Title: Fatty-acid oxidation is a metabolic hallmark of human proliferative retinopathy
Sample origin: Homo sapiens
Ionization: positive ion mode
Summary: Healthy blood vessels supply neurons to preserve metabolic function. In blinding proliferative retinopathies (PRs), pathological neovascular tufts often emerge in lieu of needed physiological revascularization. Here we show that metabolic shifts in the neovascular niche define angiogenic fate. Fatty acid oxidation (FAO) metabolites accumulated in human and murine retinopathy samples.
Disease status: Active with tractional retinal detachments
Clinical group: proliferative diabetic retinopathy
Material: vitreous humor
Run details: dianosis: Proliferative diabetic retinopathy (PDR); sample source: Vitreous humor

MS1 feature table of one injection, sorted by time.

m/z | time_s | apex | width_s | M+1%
205.068 | 163 | 1.8e5 | 21 | -
85.028 | 163 | 1.8e5 | 15 | -
255.017 | 163 | 1.8e5 | 7 | -
142.123 | 164 | 7.0e5 | 10 | -
123.080 | 164 | 6.7e5 | 4 | -
85.076 | 164 | 6.5e5 | 3 | -
206.051 | 164 | 5.9e5 | 23 | 15
149.027 | 164 | 4.8e5 | 7 | -
152.107 | 164 | 3.6e5 | 10 | -
81.045 | 164 | 2.0e5 | 2 | -
225.069 | 164 | 1.6e5 | 13 | -
135.080 | 165 | 2.3e6 | 13 | 9
100.076 | 165 | 1.6e6 | 9 | 5
141.018 | 165 | 1.2e6 | 9 | -
245.174 | 165 | 1.9e5 | 9 | -
158.118 | 165 | 1.8e5 | 38 | -
83.049 | 165 | 1.8e5 | 16 | -
316.285 | 165 | 1.5e5 | 8 | -
299.149 | 165 | 7.4e5 | 13 | 18
107.085 | 165 | 4.6e5 | 13 | 11
130.050 | 165 | 3.3e5 | 18 | -
242.126 | 165 | 1.8e5 | 9 | -
251.185 | 165 | 1.6e5 | 15 | -
451.186 | 165 | 1.6e5 | 20 | -
204.077 | 166 | 1.6e6 | 11 | 10
165.076 | 166 | 1.1e6 | 13 | -
129.055 | 166 | 9.5e5 | 13 | 6
223.053 | 166 | 6.8e5 | 24 | 11
111.044 | 166 | 4.5e5 | 14 | -
113.034 | 166 | 2.3e6 | 12 | -
189.076 | 166 | 8.5e5 | 14 | 10
147.065 | 166 | 3.0e5 | 13 | -
206.102 | 166 | 2.7e5 | 12 | -
171.065 | 166 | 2.4e5 | 14 | -
123.080 | 167 | 3.7e5 | 8 | -
282.082 | 168 | 2.3e6 | 6 | 9
179.118 | 168 | 3.0e5 | 7 | -
510.436 | 168 | 1.8e5 | 13 | -
265.055 | 168 | 3.0e5 | 7 | -
159.030 | 168 | 1.8e5 | 59 | -
496.421 | 169 | 2.7e5 | 16 | 29
117.091 | 170 | 2.2e5 | 17 | -
234.097 | 170 | 9.7e5 | 13 | 12
156.102 | 171 | 1.8e5 | 15 | -
85.076 | 171 | 6.1e5 | 4 | -
198.076 | 171 | 1.7e5 | 13 | -
245.095 | 172 | 2.5e5 | 13 | -
227.066 | 173 | 1.7e5 | 15 | -
127.039 | 174 | 4.3e5 | 17 | -
197.988 | 174 | 4.0e5 | 30 | -
482.405 | 174 | 2.6e5 | 17 | -
193.143 | 174 | 4.0e5 | 15 | -
301.004 | 174 | 3.2e5 | 31 | -
468.389 | 174 | 3.1e5 | 17 | -
312.092 | 174 | 2.8e5 | 7 | -
248.092 | 174 | 1.6e5 | 18 | -
103.039 | 174 | 1.5e5 | 8 | -
218.102 | 175 | 2.8e5 | 23 | -
282.097 | 175 | 1.4e5 | 35 | -
259.092 | 176 | 3.6e5 | 20 | 14
200.988 | 177 | 3.0e5 | 31 | -
181.097 | 177 | 1.4e5 | 14 | -
123.080 | 177 | 1.6e5 | 6 | -
127.050 | 178 | 1.8e6 | 18 | -
192.032 | 178 | 4.7e5 | 33 | -
153.003 | 178 | 1.6e5 | 31 | -
181.053 | 179 | 4.7e5 | 15 | 8
415.316 | 180 | 1.5e5 | 12 | -
346.150 | 180 | 2.0e5 | 20 | -
143.034 | 181 | 3.9e5 | 15 | -
191.055 | 181 | 5.4e5 | 14 | -
152.005 | 181 | 2.5e5 | 31 | -
120.011 | 182 | 5.3e5 | 33 | -
199.063 | 182 | 1.7e5 | 17 | -
85.076 | 182 | 2.6e5 | 5 | -
224.030 | 182 | 1.4e5 | 31 | -
124.043 | 183 | 1.1e6 | 14 | 3
166.053 | 184 | 5.6e5 | 16 | -
173.044 | 184 | 4.9e5 | 14 | 8
344.134 | 184 | 4.1e5 | 21 | 18
197.081 | 184 | 2.0e5 | 35 | -
142.025 | 184 | 9.5e5 | 84 | -
295.048 | 184 | 5.2e5 | 33 | -
372.129 | 184 | 2.9e5 | 20 | -
223.027 | 186 | 2.3e6 | 26 | -
430.171 | 186 | 3.7e5 | 25 | 23
197.128 | 186 | 1.6e5 | 13 | -
220.123 | 186 | 1.4e5 | 11 | -
200.092 | 187 | 1.4e6 | 20 | 9
202.107 | 188 | 7.7e5 | 12 | -
184.097 | 188 | 2.4e5 | 14 | -
277.118 | 188 | 2.1e5 | 18 | -
90.055 | 188 | 1.7e5 | 12 | -
171.066 | 189 | 9.8e5 | 11 | -
172.097 | 189 | 4.3e5 | 24 | -
234.043 | 189 | 1.6e5 | 21 | -
85.076 | 190 | 4.0e5 | 2 | -
144.102 | 191 | 2.1e5 | 33 | -
124.087 | 191 | 2.2e6 | 53 | -
123.080 | 191 | 2.3e5 | 12 | -
